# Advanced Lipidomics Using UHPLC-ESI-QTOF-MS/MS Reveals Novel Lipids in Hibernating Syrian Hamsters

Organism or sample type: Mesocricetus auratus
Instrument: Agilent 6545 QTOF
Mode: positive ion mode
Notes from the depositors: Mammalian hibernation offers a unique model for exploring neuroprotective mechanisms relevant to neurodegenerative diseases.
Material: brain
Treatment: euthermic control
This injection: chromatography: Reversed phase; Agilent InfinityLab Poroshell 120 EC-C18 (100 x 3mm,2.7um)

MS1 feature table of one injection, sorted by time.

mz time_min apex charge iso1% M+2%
598.628 8.38 5.9e2 - - -
630.556 8.38 5.8e2 - - -
861.543 8.39 7.2e2 - - -
206.913 8.39 6.5e2 - - -
370.386 8.39 6.1e2 - - -
186.912 8.41 6.7e2 - - -
190.942 8.43 2.1e3 - - -
164.925 8.43 1.1e3 - - -
743.605 8.43 9.1e2 1 58 -
716.551 8.43 8.7e2 - - -
171.156 8.43 8.5e2 - - -
103.956 8.43 6.4e2 - - -
251.185 8.43 5.9e2 - - -
796.584 8.44 5.0e3 - - -
816.591 8.44 2.2e3 1 58 26
138.128 8.44 1.9e3 - - -
792.554 8.44 1.6e3 1 50 -
692.559 8.44 9.4e2 1 61 -
850.557 8.44 7.9e2 - - -
234.185 8.44 7.9e2 - - -
188.968 8.46 1.1e3 - - -
750.582 8.46 9.0e2 - - -
268.998 8.46 8.0e2 - - -
822.642 8.46 5.4e2 - - -
449.337 8.48 2.6e3 - - -
790.544 8.48 2.4e3 1 43 -
764.521 8.48 2.4e3 1 41 -
800.659 8.48 1.1e3 1 44 -
435.379 8.48 7.6e2 - - -
655.565 8.48 6.6e2 - - -
298.346 8.48 5.3e2 - - -
178.124 8.49 1.3e3 - - -
786.497 8.49 1.1e3 1 51 -
811.528 8.49 8.4e2 - - -
800.591 8.51 7.4e2 1 64 -
808.666 8.53 3.4e3 1 59 21
790.655 8.53 8.0e2 1 48 -
601.474 8.53 7.8e2 - - -
854.638 8.53 7.3e2 - - -
157.140 8.53 7.1e2 - - -
1065.417 8.53 5.6e2 - - -
956.496 8.53 5.5e2 1 64 -
874.644 8.53 5.4e2 - - -
498.401 8.53 5.4e2 - - -
834.482 8.54 2.0e3 1 47 -
1496.046 8.54 1.2e3 1 96 43
900.491 8.54 1.1e3 - - -
890.481 8.54 8.5e2 1 50 -
888.623 8.54 8.5e2 1 60 -
932.586 8.54 8.2e2 1 62 -
786.651 8.54 7.8e2 1 54 -
846.602 8.54 6.5e2 - - -
645.496 8.54 5.8e2 - - -
972.492 8.54 5.8e2 - - -
912.448 8.54 5.7e2 - - -
787.494 8.54 5.5e2 - - -
515.347 8.54 5.5e2 - - -
485.440 8.54 5.4e2 - - -
874.493 8.56 4.1e3 1 49 15
443.305 8.56 3.2e3 - - -
980.438 8.56 2.3e3 1 53 22
415.274 8.56 9.4e2 - - -
1062.441 8.56 7.4e2 1 68 -
850.642 8.56 6.9e2 - - -
833.496 8.56 5.7e2 - - -
914.488 8.56 5.4e2 - - -
616.464 8.56 5.3e2 - - -
830.566 8.58 2.0e3 1 58 25
800.521 8.58 1.1e3 1 63 -
877.469 8.58 9.4e2 1 62 -
573.462 8.58 7.8e2 - - -
580.577 8.58 7.6e2 - - -
850.450 8.58 7.5e2 - - -
778.538 8.59 5.0e3 1 47 -
318.278 8.59 5.7e2 - - -
790.590 8.59 5.6e2 - - -
901.492 8.59 5.4e2 - - -
429.374 8.61 1.3e3 - - -
890.655 8.61 1.0e3 1 63 -
450.341 8.61 8.8e2 - - -
752.660 8.61 7.3e2 - - -
428.377 8.63 7.4e2 - - -
912.639 8.63 6.3e2 1 72 -
445.369 8.64 2.7e3 1 37 -
130.086 8.64 7.6e2 - - -
652.412 8.64 5.3e2 - - -
814.557 8.66 1.9e3 - - -
230.956 8.66 9.3e2 - - -
754.538 8.66 9.3e2 1 72 -
300.290 8.66 5.6e2 - - -
110.096 8.68 2.8e3 - - -
887.561 8.68 1.5e3 1 74 -
909.543 8.68 9.1e2 - - -
812.660 8.68 7.0e2 - - -
784.511 8.68 5.5e2 - - -
112.112 8.69 1.1e3 - - -
704.522 8.69 7.4e2 - - -
558.423 8.69 7.3e2 - - -
794.568 8.71 7.8e2 - - -
794.652 8.71 7.4e2 - - -
405.368 8.71 6.7e2 - - -
876.466 8.73 8.5e2 - - -
916.496 8.73 7.7e2 - - -
252.159 8.73 5.4e2 - - -
674.511 8.74 2.2e3 1 39 -
926.504 8.74 1.2e3 1 33 -
824.627 8.74 1.1e3 1 46 -
431.392 8.74 9.2e2 - - -
1548.076 8.74 9.1e2 1 86 50
903.486 8.74 8.3e2 - - -
367.270 8.74 7.1e2 - - -
780.632 8.74 6.6e2 - - -
149.100 8.74 6.0e2 - - -
859.519 8.74 5.7e2 - - -
938.463 8.74 5.5e2 - - -
172.096 8.74 5.4e2 - - -
429.289 8.76 3.4e3 - - -
854.638 8.76 2.6e3 1 55 -
457.320 8.76 2.6e3 1 33 -
776.625 8.76 1.7e3 1 44 -
830.638 8.76 1.5e3 1 66 -
860.539 8.76 1.4e3 1 60 -
443.344 8.76 9.3e2 - - -
882.521 8.76 8.8e2 1 53 -
740.555 8.76 7.4e2 1 55 -
904.500 8.76 6.8e2 1 58 -
462.290 8.76 6.0e2 - - -
465.331 8.76 5.6e2 - - -
395.305 8.77 4.1e3 1 31 11
409.321 8.77 3.7e3 1 31 -
900.509 8.77 3.3e3 1 56 21
443.305 8.77 3.3e3 1 35 -
423.336 8.77 3.2e3 - - -
818.605 8.77 2.2e3 1 67 21
860.496 8.77 1.7e3 1 46 -
741.598 8.77 1.6e3 1 48 -
758.649 8.77 1.6e3 1 51 -
437.352 8.77 1.5e3 - - -
892.653 8.77 1.4e3 1 58 -
1088.457 8.77 7.1e2 1 60 -
571.429 8.77 6.5e2 - - -
202.180 8.77 6.3e2 - - -
471.321 8.77 5.8e2 - - -
782.559 8.79 2.1e3 1 56 -
1006.454 8.79 2.0e3 1 58 28
842.570 8.79 1.2e3 1 48 -
131.162 8.79 8.2e2 - - -
228.194 8.79 7.0e2 - - -
998.506 8.79 6.9e2 1 50 -
940.502 8.79 5.9e2 - - -
824.534 8.79 5.9e2 - - -
813.620 8.81 2.4e3 1 48 -
868.652 8.81 1.2e3 1 50 -
564.534 8.81 8.4e2 1 44 -
582.545 8.81 7.2e2 - - -
252.124 8.81 6.5e2 - - -
132.102 8.81 6.3e2 - - -
848.583 8.82 1.9e3 1 51 -
445.380 8.82 9.8e2 - - -
824.591 8.82 8.1e2 - - -
477.368 8.82 7.2e2 - - -
242.284 8.82 7.0e2 - - -
558.423 8.82 5.7e2 - - -
515.347 8.82 5.4e2 - - -
810.505 8.84 1.1e3 1 63 61
784.665 8.84 1.1e3 1 49 -
864.572 8.84 7.4e2 - - -
585.446 8.86 1.2e3 - - -
525.498 8.86 8.5e2 - - -
815.562 8.86 8.3e2 - - -
850.641 8.86 7.4e2 - - -
638.608 8.87 9.8e2 - - -
133.086 8.87 5.9e2 - - -
794.507 8.89 1.4e3 1 50 -
126.127 8.91 6.2e2 - - -
210.196 8.91 5.7e2 - - -
318.279 8.91 5.6e2 - - -
103.131 8.92 2.4e3 - - -
822.600 8.92 1.0e3 - - -
603.509 8.92 5.9e2 - - -
186.912 8.94 7.6e2 - - -
810.484 8.96 1.3e3 1 66 -
558.423 8.96 1.0e3 - - -
586.454 8.96 8.1e2 - - -
393.297 8.96 7.4e2 - - -
808.484 8.96 7.0e2 - - -
743.579 8.96 6.8e2 - - -
866.483 8.96 6.7e2 - - -
477.311 8.96 6.0e2 - - -
1114.334 8.96 5.5e2 - - -
520.509 8.97 4.7e3 1 45 10
621.520 8.97 4.3e3 1 43 14
850.494 8.97 2.6e3 1 53 -
543.343 8.97 2.4e3 - - -
670.625 8.97 2.0e3 1 21 -
744.491 8.97 1.5e3 - - -
563.467 8.97 1.3e3 1 34 -
810.701 8.97 7.9e2 - - -
409.372 8.97 7.2e2 - - -
823.602 8.97 6.0e2 - - -
